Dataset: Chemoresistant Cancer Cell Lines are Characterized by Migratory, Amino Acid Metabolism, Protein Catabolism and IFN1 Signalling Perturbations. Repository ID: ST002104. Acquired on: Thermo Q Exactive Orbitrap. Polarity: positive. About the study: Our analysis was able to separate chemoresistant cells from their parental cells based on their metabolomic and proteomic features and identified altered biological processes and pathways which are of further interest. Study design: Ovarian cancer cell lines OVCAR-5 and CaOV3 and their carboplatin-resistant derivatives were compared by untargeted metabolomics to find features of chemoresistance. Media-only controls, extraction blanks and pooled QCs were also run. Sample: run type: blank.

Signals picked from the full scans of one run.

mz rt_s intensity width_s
499.4052 436 3.6e5 14
300.2041 437 1.3e6 25
419.0560 437 8.4e5 14
235.0806 437 5.3e5 5
511.6772 438 5.9e5 14
680.5711 438 4.0e5 11
126.1027 438 3.8e5 15
256.0588 440 6.7e5 19
340.7389 440 5.9e5 11
88.0756 441 4.6e5 25
214.0998 442 5.5e5 33
376.7475 442 4.3e5 5
233.9392 443 1.1e6 25
100.1121 443 7.0e5 31
600.4051 444 1.1e6 32
242.7919 444 7.2e5 31
235.8734 444 5.3e5 8
92.0582 444 5.1e5 91
114.0915 446 5.0e5 12
505.7121 447 7.2e5 14
348.7731 447 6.8e5 67
139.0503 447 5.3e5 5
103.9505 448 3.8e5 7
331.7552 448 4.8e5 7
329.8445 449 3.9e5 9
146.9737 450 6.8e5 10
217.1072 450 5.5e5 8
428.2763 450 4.7e5 19
387.2487 451 1.2e6 131
144.9276 451 8.2e5 25
249.1847 451 6.6e5 39
113.0708 451 5.1e5 25
418.7769 451 4.6e5 11
149.0130 451 3.5e5 7
146.9644 453 8.3e5 7
114.0915 453 5.2e5 5
170.1172 453 4.3e5 7
335.8093 454 7.7e5 55
356.2792 454 7.3e5 45
420.7458 454 5.7e5 10
